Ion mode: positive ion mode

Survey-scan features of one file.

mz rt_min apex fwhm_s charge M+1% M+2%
144.963 5.54 8.1e0 13 - - -
263.901 5.56 1.1e1 11 - - -
221.087 5.58 8.1e0 7 - - -
161.974 5.58 8.1e0 18 - - -
209.152 5.59 1.5e1 5 - - -
298.860 5.59 1.0e1 16 - - -
158.001 5.61 1.7e1 13 - - -
391.281 5.61 1.0e1 18 - - -
156.965 5.61 5.9e0 6 - - -
103.959 5.61 5.1e0 10 - - -
153.955 5.63 1.2e1 7 - - -
102.951 5.63 8.1e0 7 - - -
149.935 5.65 1.3e1 11 - - -
165.982 5.65 4.1e0 11 - - -
135.971 5.66 2.0e1 26 - - -
100.962 5.66 1.5e1 9 - - -
267.893 5.66 1.0e1 7 - - -
179.069 5.68 8.1e0 14 - - -
317.052 5.68 7.1e0 8 - - -
100.082 5.68 5.1e0 9 - - -
211.431 5.70 9.6e0 15 - - -
118.963 5.70 7.1e0 14 - - -
128.028 5.70 6.1e0 13 - - -
302.854 5.71 1.0e1 15 - - -
103.965 5.71 9.1e0 10 - - -
100.392 5.71 7.7e0 9 - - -
209.156 5.75 1.6e1 8 - - -
124.962 5.75 1.3e1 9 - - -
281.054 5.75 9.1e0 8 - - -
188.973 5.75 7.1e0 7 - - -
294.892 5.75 5.2e0 6 - - -
188.982 5.76 4.1e0 8 - - -
119.958 5.78 1.6e1 33 - - -
127.034 5.78 8.1e0 5 - - -
100.434 5.78 5.1e0 9 - - -
268.895 5.78 4.6e0 11 - - -
262.968 5.80 6.1e0 5 - - -
202.422 5.80 5.1e0 9 - - -
207.066 5.82 1.3e1 10 - - -
155.008 5.82 8.1e0 9 - - -
163.947 5.82 4.1e0 7 - - -
116.974 5.83 1.3e1 11 - - -
126.966 5.83 1.2e1 6 - - -
322.989 5.83 1.0e1 7 - - -
189.926 5.85 9.1e0 10 - - -
146.955 5.85 8.1e0 8 - - -
114.951 5.87 1.7e1 10 - - -
185.921 5.87 1.1e1 7 - - -
102.507 5.87 1.1e1 28 - - -
183.929 5.87 8.2e0 10 - - -
298.853 5.88 7.4e0 9 - - -
258.886 5.88 6.4e0 8 - - -
109.510 5.88 5.1e0 15 - - -
147.952 5.90 1.3e1 8 - - -
108.516 5.90 1.3e1 15 - - -
126.973 5.90 1.1e1 17 - - -
299.873 5.90 9.1e0 9 - - -
188.979 5.90 7.1e0 9 - - -
155.063 5.92 1.6e1 5 - - -
323.260 5.92 7.1e0 8 - - -
259.852 5.95 6.6e0 9 - - -
155.974 5.97 1.2e1 10 - - -
158.005 5.99 1.3e1 7 - - -
126.968 5.99 1.3e1 17 - - -
159.966 5.99 1.1e1 12 - - -
114.968 6.02 2.0e1 22 - - -
110.976 6.02 1.2e1 8 - - -
313.908 6.02 1.2e1 20 - - -
146.958 6.02 7.7e0 9 - - -
106.907 6.02 3.0e0 10 - - -
153.959 6.04 1.8e1 33 - - -
158.002 6.05 1.5e1 9 - - -
313.903 6.05 1.0e1 13 - - -
108.512 6.07 6.1e0 7 - - -
211.429 6.09 1.0e1 12 - - -
270.064 6.10 1.4e1 8 - - -
103.962 6.10 8.1e0 22 - - -
100.957 6.12 1.7e1 8 - - -
124.960 6.19 1.2e1 23 - - -
191.138 6.19 6.1e0 15 - - -
888.453 6.19 3.0e0 6 - - -
525.187 6.21 1.8e1 4 - - -
596.120 6.21 1.3e1 4 - - -
244.884 6.21 7.8e0 7 - - -
243.883 6.24 1.8e1 20 - - -
323.254 6.24 7.1e0 10 - - -
305.244 6.24 7.1e0 6 - - -
187.929 6.26 2.1e1 9 - - -
156.979 6.26 1.9e1 7 - - -
147.952 6.26 1.3e1 9 - - -
155.966 6.26 9.1e0 6 - - -
149.020 6.26 4.1e0 9 - - -
297.081 6.27 1.4e1 15 - - -
258.894 6.27 9.1e0 6 - - -
185.925 6.29 1.9e1 8 - - -
128.948 6.29 1.8e1 6 - - -
446.763 6.29 8.1e0 7 - - -
146.954 6.29 6.1e0 9 - - -
195.912 6.29 5.1e0 11 - - -
102.509 6.31 1.0e1 11 - - -
